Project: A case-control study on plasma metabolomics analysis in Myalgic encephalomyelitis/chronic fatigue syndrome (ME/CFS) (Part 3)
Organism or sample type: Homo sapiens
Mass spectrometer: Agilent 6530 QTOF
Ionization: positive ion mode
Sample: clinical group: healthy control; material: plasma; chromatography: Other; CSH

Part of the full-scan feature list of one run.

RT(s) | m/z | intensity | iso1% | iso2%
359 | 338.093 | 3.1e3 | - | -
360 | 625.626 | 5.7e3 | 39 | -
360 | 300.144 | 5.8e3 | - | -
360 | 195.125 | 4.8e3 | - | -
360 | 520.889 | 3.4e3 | - | -
360 | 435.316 | 3.4e3 | - | -
360 | 535.906 | 3.3e3 | - | -
361 | 770.604 | 1.3e4 | - | -
361 | 426.200 | 4.1e3 | - | -
361 | 242.120 | 3.5e3 | - | -
361 | 136.070 | 4.3e3 | - | -
361 | 199.172 | 2.5e3 | - | -
361 | 159.029 | 2.4e3 | - | -
362 | 236.166 | 7.1e3 | - | -
362 | 242.123 | 3.6e3 | - | -
362 | 440.213 | 2.9e3 | - | -
362 | 802.618 | 2.9e3 | - | -
362 | 272.259 | 2.4e3 | - | -
363 | 153.137 | 3.7e3 | - | -
363 | 566.949 | 3.7e3 | - | -
363 | 702.545 | 3.6e3 | - | -
363 | 390.284 | 2.4e3 | - | -
364 | 230.139 | 4.9e3 | - | -
364 | 242.224 | 3.8e3 | - | -
364 | 686.555 | 3.7e3 | 63 | -
364 | 440.218 | 3.2e3 | - | -
364 | 205.189 | 3.2e3 | - | -
364 | 195.122 | 5.5e3 | - | -
364 | 661.549 | 4.0e3 | - | -
364 | 464.375 | 3.4e3 | 47 | -
364 | 882.599 | 2.9e3 | - | -
365 | 774.567 | 7.8e3 | - | -
365 | 912.511 | 3.2e3 | - | -
365 | 136.067 | 2.9e3 | - | -
365 | 684.559 | 5.5e3 | - | -
365 | 886.502 | 5.4e3 | 43 | 40
365 | 302.143 | 2.9e3 | - | -
366 | 848.651 | 1.2e4 | 57 | 27
366 | 884.503 | 7.1e3 | - | -
366 | 758.579 | 6.2e3 | - | -
366 | 551.927 | 4.1e3 | - | -
366 | 520.885 | 3.9e3 | - | -
366 | 768.647 | 3.8e3 | - | -
366 | 592.948 | 3.7e3 | 36 | -
366 | 841.617 | 3.6e3 | - | -
366 | 711.571 | 3.5e3 | - | -
366 | 780.597 | 3.3e3 | - | -
366 | 944.460 | 3.1e3 | 68 | -
366 | 712.575 | 2.9e3 | - | -
366 | 862.625 | 2.8e3 | 62 | -
366 | 606.971 | 2.7e3 | - | -
366 | 870.664 | 2.5e3 | 63 | -
366 | 865.608 | 4.8e3 | - | -
366 | 178.121 | 4.1e3 | - | -
366 | 303.307 | 3.7e3 | - | -
366 | 217.105 | 2.7e3 | - | -
367 | 864.645 | 4.2e3 | - | -
367 | 352.247 | 3.1e3 | - | -
367 | 238.205 | 3.0e3 | - | -
367 | 810.609 | 6.6e3 | - | -
367 | 694.632 | 5.7e3 | 56 | -
367 | 885.503 | 4.0e3 | - | -
367 | 239.148 | 3.6e3 | - | -
367 | 1261.441 | 2.5e3 | 104 | -
368 | 187.060 | 1.0e4 | - | -
368 | 413.267 | 3.7e3 | - | -
368 | 1261.455 | 2.9e3 | 88 | 94
368 | 766.590 | 2.9e3 | - | -
368 | 548.930 | 2.6e3 | - | -
368 | 937.531 | 2.7e3 | - | -
369 | 866.606 | 3.5e3 | - | -
369 | 200.074 | 3.4e3 | - | -
369 | 205.191 | 4.5e3 | - | -
369 | 820.648 | 3.3e3 | - | -
370 | 849.646 | 4.5e3 | - | -
370 | 480.396 | 3.5e3 | - | -
370 | 936.532 | 3.5e3 | - | -
370 | 521.888 | 3.3e3 | - | -
370 | 151.097 | 3.2e3 | - | -
370 | 892.603 | 3.0e3 | - | -
370 | 783.579 | 2.9e3 | - | -
370 | 1289.464 | 2.7e3 | - | -
370 | 834.651 | 8.3e3 | 39 | -
370 | 729.562 | 5.7e3 | 39 | -
370 | 1072.305 | 4.6e3 | - | -
370 | 138.126 | 3.7e3 | - | -
370 | 917.639 | 3.2e3 | - | -
371 | 1547.236 | 3.2e3 | 105 | -
371 | 219.203 | 2.7e3 | - | -
371 | 206.091 | 2.7e3 | - | -
371 | 807.634 | 1.3e4 | - | -
371 | 1073.307 | 5.5e3 | 96 | 63
371 | 809.627 | 4.2e3 | - | -
371 | 1550.210 | 3.9e3 | 106 | -
371 | 892.613 | 3.9e3 | - | -
371 | 606.977 | 3.5e3 | - | -
371 | 153.138 | 3.1e3 | - | -
371 | 642.599 | 2.6e3 | - | -
372 | 728.559 | 1.2e4 | - | -
372 | 1599.268 | 8.2e3 | 90 | 62
372 | 1573.258 | 7.0e3 | 105 | 66
372 | 822.630 | 5.6e3 | 59 | -
372 | 869.563 | 4.9e3 | - | -
372 | 508.860 | 3.6e3 | - | -
372 | 548.925 | 3.4e3 | - | -
372 | 824.656 | 3.1e3 | - | -
372 | 272.259 | 2.7e3 | - | -
372 | 893.606 | 2.5e3 | - | -
372 | 938.529 | 2.5e3 | - | -
372 | 1294.419 | 2.4e3 | - | -
372 | 826.631 | 3.4e3 | 70 | -
372 | 524.881 | 2.9e3 | - | -
372 | 1289.449 | 2.6e3 | - | -
372 | 195.220 | 2.5e3 | - | -
372 | 800.632 | 2.5e3 | - | -
373 | 808.636 | 7.9e3 | - | -
373 | 891.612 | 5.2e3 | - | -
373 | 778.584 | 3.3e3 | - | -
373 | 734.602 | 2.7e3 | - | -
373 | 868.560 | 8.7e3 | - | -
373 | 520.883 | 5.4e3 | - | -
373 | 493.411 | 4.5e3 | - | -
373 | 856.643 | 4.5e3 | 55 | 30
373 | 870.560 | 4.0e3 | 50 | -
373 | 258.098 | 3.9e3 | - | -
373 | 381.287 | 3.7e3 | - | -
373 | 283.261 | 3.4e3 | - | -
373 | 926.524 | 3.1e3 | 68 | -
373 | 774.604 | 3.0e3 | - | -
373 | 368.424 | 2.7e3 | - | -
373 | 219.206 | 2.7e3 | - | -
373 | 1294.436 | 2.6e3 | - | -
373 | 545.926 | 2.5e3 | - | -
374 | 782.588 | 2.5e3 | - | -
374 | 302.146 | 2.7e3 | - | -
374 | 381.280 | 2.5e3 | - | -
375 | 1290.430 | 7.7e3 | 63 | 88
375 | 242.122 | 4.0e3 | - | -
375 | 589.481 | 2.7e3 | - | -
375 | 654.602 | 5.9e3 | 46 | -
375 | 910.523 | 4.1e3 | - | -
375 | 894.578 | 3.3e3 | - | -
375 | 352.251 | 2.9e3 | - | -
376 | 682.630 | 3.8e3 | - | -
376 | 912.516 | 3.4e3 | - | -
376 | 352.247 | 3.3e3 | - | -
376 | 242.225 | 3.0e3 | - | -
376 | 239.149 | 3.0e3 | - | -
376 | 832.655 | 2.7e3 | - | -
376 | 214.086 | 2.6e3 | - | -
376 | 300.146 | 6.8e3 | - | -
376 | 913.486 | 5.6e3 | 65 | 76
376 | 761.624 | 4.4e3 | - | -
376 | 840.635 | 3.9e3 | - | -
376 | 640.589 | 3.4e3 | 55 | -
376 | 413.271 | 3.2e3 | - | -
376 | 626.569 | 3.1e3 | - | -
376 | 836.615 | 3.0e3 | - | -
377 | 668.618 | 8.5e3 | 60 | 19
377 | 730.630 | 6.0e3 | 61 | -
377 | 702.589 | 3.3e3 | - | -
377 | 770.643 | 2.9e3 | - | -
377 | 744.646 | 6.7e3 | - | -
377 | 584.525 | 5.6e3 | 55 | -
377 | 413.265 | 4.6e3 | - | -
377 | 700.566 | 2.6e3 | - | -
378 | 687.563 | 7.1e3 | 39 | -
378 | 661.556 | 5.4e3 | - | -
378 | 665.511 | 4.7e3 | - | -
378 | 230.138 | 4.1e3 | - | -
378 | 134.100 | 2.4e3 | - | -
378 | 660.556 | 1.3e4 | 51 | -
378 | 195.124 | 4.9e3 | - | -
378 | 435.319 | 4.0e3 | - | -
378 | 594.580 | 3.7e3 | - | -
378 | 723.565 | 3.0e3 | - | -
378 | 688.565 | 2.8e3 | - | -
378 | 766.572 | 2.6e3 | - | -
379 | 742.538 | 1.0e4 | 59 | -
379 | 745.648 | 4.5e3 | - | -
379 | 822.475 | 3.2e3 | - | -
379 | 817.634 | 2.5e3 | - | -
379 | 166.102 | 2.5e3 | - | -
380 | 761.649 | 1.2e4 | 61 | -
380 | 765.572 | 7.0e3 | - | -
380 | 493.407 | 5.2e3 | - | -
380 | 778.589 | 4.7e3 | - | -
380 | 178.123 | 3.4e3 | - | -
380 | 817.645 | 3.3e3 | - | -
380 | 770.653 | 3.0e3 | - | -
380 | 609.598 | 2.4e3 | - | -
380 | 566.550 | 7.1e3 | 36 | -
380 | 756.630 | 4.5e3 | 56 | -
380 | 606.971 | 2.8e3 | - | -
380 | 381.285 | 2.7e3 | - | -
381 | 686.564 | 3.5e3 | - | -
381 | 548.536 | 2.9e3 | - | -
381 | 440.219 | 2.9e3 | - | -
381 | 544.927 | 2.6e3 | - | -
381 | 480.393 | 3.1e3 | - | -
381 | 153.133 | 2.9e3 | - | -
381 | 272.264 | 2.5e3 | - | -
382 | 695.637 | 1.4e4 | - | -
382 | 666.601 | 7.3e3 | - | -
382 | 426.197 | 5.0e3 | - | -
382 | 559.948 | 4.3e3 | - | -
382 | 667.615 | 3.6e3 | - | -
382 | 440.213 | 3.5e3 | - | -
382 | 778.604 | 3.5e3 | 63 | -
382 | 237.164 | 2.5e3 | - | -
383 | 615.495 | 9.9e3 | 53 | 13
383 | 616.493 | 3.8e3 | 34 | -
383 | 302.145 | 3.5e3 | - | -
383 | 242.228 | 3.3e3 | - | -
383 | 754.571 | 2.9e3 | - | -
383 | 575.502 | 5.3e3 | 51 | -
383 | 551.927 | 3.5e3 | - | -
383 | 166.097 | 3.0e3 | - | -
383 | 700.574 | 2.4e3 | - | -
384 | 652.585 | 7.7e3 | 56 | -
384 | 267.255 | 5.2e3 | - | -
384 | 746.571 | 4.8e3 | 41 | -
384 | 136.065 | 3.2e3 | - | -
384 | 696.644 | 2.9e3 | - | -
384 | 508.861 | 2.8e3 | - | -
385 | 242.119 | 3.2e3 | - | -
385 | 159.031 | 2.5e3 | - | -
386 | 786.629 | 4.4e3 | - | -
386 | 303.309 | 3.2e3 | - | -
386 | 628.564 | 4.9e3 | 39 | -
386 | 796.622 | 3.8e3 | - | -
386 | 879.610 | 3.5e3 | - | -
387 | 764.576 | 1.2e4 | 53 | -
387 | 642.533 | 9.1e3 | 37 | -
387 | 795.634 | 5.6e3 | - | -
387 | 831.689 | 5.1e3 | 57 | -
387 | 837.629 | 4.2e3 | - | -
387 | 178.121 | 4.0e3 | - | -
387 | 657.492 | 3.6e3 | 66 | -
387 | 199.173 | 3.2e3 | - | -
387 | 585.503 | 3.2e3 | - | -
387 | 600.530 | 3.1e3 | - | -
387 | 776.648 | 3.0e3 | - | -
387 | 352.245 | 2.9e3 | - | -
387 | 874.664 | 2.8e3 | 61 | -
387 | 778.593 | 2.7e3 | - | -
387 | 533.909 | 2.5e3 | - | -
387 | 619.527 | 2.4e3 | - | -
387 | 206.090 | 3.6e3 | - | -
387 | 900.517 | 3.0e3 | 53 | -
387 | 138.906 | 3.0e3 | - | -
388 | 692.616 | 1.1e4 | 64 | -
388 | 678.599 | 1.3e4 | 45 | -
388 | 601.521 | 4.7e3 | - | -
388 | 369.350 | 4.2e3 | - | -
388 | 230.140 | 3.8e3 | - | -
388 | 302.145 | 3.1e3 | - | -
388 | 252.228 | 2.7e3 | - | -
389 | 255.235 | 7.1e3 | - | -
390 | 825.676 | 5.8e3 | - | -
390 | 898.516 | 4.4e3 | - | -
390 | 848.651 | 3.8e3 | 64 | 42
390 | 303.306 | 3.7e3 | - | -
391 | 165.111 | 3.6e3 | - | -
391 | 772.617 | 3.6e3 | - | -
391 | 787.646 | 3.2e3 | - | -
391 | 802.656 | 5.3e3 | - | -
391 | 166.098 | 3.0e3 | - | -
391 | 283.261 | 2.4e3 | - | -
392 | 821.650 | 4.7e3 | - | -
392 | 826.681 | 3.1e3 | - | -
392 | 323.197 | 2.4e3 | - | -
392 | 863.636 | 3.6e3 | - | -
393 | 924.532 | 6.5e3 | 51 | 61
393 | 300.288 | 4.5e3 | - | -
393 | 435.321 | 4.0e3 | - | -
393 | 803.649 | 2.7e3 | - | -
393 | 840.648 | 2.4e3 | 66 | -
393 | 440.218 | 4.6e3 | - | -
393 | 822.644 | 4.1e3 | 51 | -
394 | 984.492 | 2.6e3 | - | -
394 | 780.589 | 6.7e3 | 63 | -
394 | 748.622 | 6.4e3 | 50 | -
394 | 228.103 | 3.8e3 | - | -
394 | 664.464 | 3.4e3 | - | -
394 | 905.632 | 2.8e3 | - | -
394 | 254.244 | 2.6e3 | - | -
394 | 323.189 | 2.5e3 | - | -
394 | 568.566 | 2.4e3 | 58 | -
395 | 609.601 | 3.3e3 | - | -
395 | 696.648 | 1.0e4 | 46 | -
396 | 240.227 | 1.1e4 | - | -
396 | 242.223 | 4.9e3 | - | -
396 | 752.556 | 4.0e3 | - | -
396 | 767.553 | 3.0e3 | 50 | -
396 | 679.431 | 7.0e3 | 63 | -
397 | 236.167 | 7.0e3 | - | -
397 | 464.376 | 3.5e3 | - | -
397 | 250.987 | 3.0e3 | - | -
397 | 206.092 | 2.9e3 | - | -
397 | 352.108 | 2.4e3 | - | -
397 | 523.885 | 4.1e3 | - | -
397 | 256.821 | 2.7e3 | - | -
398 | 228.209 | 9.8e3 | - | -
398 | 242.121 | 4.0e3 | - | -
398 | 662.570 | 3.7e3 | - | -
398 | 230.138 | 3.2e3 | - | -
398 | 748.633 | 2.8e3 | - | -
399 | 664.456 | 3.5e3 | - | -
399 | 851.668 | 6.6e3 | 33 | -
399 | 788.660 | 5.4e3 | - | -
399 | 138.126 | 3.9e3 | - | -
399 | 206.090 | 3.7e3 | - | -
400 | 850.668 | 1.0e4 | - | -
400 | 255.236 | 7.2e3 | - | -
401 | 453.228 | 7.7e3 | - | -
401 | 1147.324 | 5.7e3 | 102 | 64
401 | 338.092 | 5.2e3 | - | -
401 | 440.214 | 4.9e3 | - | -
401 | 1146.327 | 4.5e3 | - | -
401 | 238.209 | 3.3e3 | - | -
401 | 551.928 | 3.7e3 | - | -
401 | 714.586 | 3.5e3 | - | -
402 | 352.247 | 3.4e3 | - | -
402 | 766.586 | 2.4e3 | - | -
402 | 938.548 | 8.0e3 | - | -
402 | 940.545 | 6.1e3 | 35 | -
402 | 775.651 | 4.2e3 | 56 | -
402 | 752.564 | 4.1e3 | - | -
402 | 998.504 | 3.3e3 | 57 | 50
402 | 239.147 | 2.8e3 | - | -
403 | 919.642 | 4.1e3 | 57 | -
403 | 748.039 | 3.4e3 | - | -
403 | 730.575 | 2.8e3 | - | -
403 | 1315.495 | 3.9e3 | 79 | 94
403 | 878.683 | 3.5e3 | - | -
403 | 951.584 | 3.4e3 | 68 | -
403 | 254.245 | 2.7e3 | - | -
403 | 912.529 | 2.5e3 | 81 | -
404 | 532.901 | 6.8e3 | - | -
404 | 895.625 | 3.7e3 | - | -
404 | 801.664 | 3.2e3 | - | -
404 | 524.882 | 2.6e3 | - | -
404 | 368.422 | 2.4e3 | - | -
404 | 826.666 | 4.4e3 | - | -
404 | 350.259 | 3.4e3 | - | -
405 | 876.682 | 1.3e4 | 73 | -
405 | 780.591 | 8.9e3 | 59 | 24
405 | 200.075 | 3.8e3 | - | -
405 | 577.526 | 3.6e3 | - | -
405 | 464.377 | 3.2e3 | - | -
405 | 778.599 | 2.4e3 | - | -
405 | 205.189 | 5.0e3 | - | -
405 | 664.466 | 2.9e3 | - | -
405 | 150.026 | 2.8e3 | - | -
405 | 242.220 | 2.8e3 | - | -
405 | 953.590 | 2.7e3 | - | -
405 | 812.640 | 2.7e3 | - | -
406 | 851.650 | 5.7e3 | 67 | -
406 | 419.348 | 5.3e3 | - | -
406 | 480.395 | 3.5e3 | - | -
406 | 165.110 | 3.4e3 | - | -
406 | 531.475 | 5.4e3 | - | -
406 | 1600.339 | 4.6e3 | 112 | 65
406 | 569.433 | 2.6e3 | - | -
406 | 151.098 | 2.5e3 | - | -
407 | 867.610 | 7.2e3 | 54 | 45
407 | 553.458 | 6.0e3 | 44 | -
407 | 1574.313 | 3.8e3 | 90 | -
407 | 533.906 | 3.3e3 | - | -
407 | 242.124 | 2.8e3 | - | -
407 | 827.678 | 2.7e3 | - | -
407 | 195.122 | 5.2e3 | - | -
407 | 894.626 | 4.8e3 | - | -
407 | 228.105 | 4.5e3 | - | -
407 | 214.088 | 2.6e3 | - | -
408 | 925.560 | 3.1e3 | - | -
408 | 1289.478 | 4.5e3 | 92 | 97
408 | 275.276 | 4.1e3 | - | -
408 | 852.668 | 3.6e3 | - | -
408 | 925.572 | 3.3e3 | - | -
408 | 786.610 | 3.2e3 | - | -
408 | 254.242 | 3.0e3 | - | -
408 | 508.863 | 2.6e3 | - | -
408 | 544.922 | 2.4e3 | - | -
409 | 135.083 | 7.6e3 | - | -
409 | 258.098 | 2.9e3 | - | -
409 | 283.261 | 2.6e3 | - | -
409 | 893.625 | 7.9e3 | - | -
409 | 550.621 | 6.1e3 | 50 | -
409 | 970.496 | 2.5e3 | 64 | 100
409 | 120.092 | 2.4e3 | - | -
410 | 817.662 | 6.6e3 | - | -
410 | 153.137 | 4.8e3 | - | -
410 | 912.541 | 3.8e3 | 71 | -
410 | 206.091 | 3.7e3 | - | -
410 | 927.563 | 2.6e3 | - | -
410 | 413.267 | 5.9e3 | - | -
410 | 912.532 | 5.3e3 | 51 | 85
410 | 839.693 | 4.9e3 | 53 | -
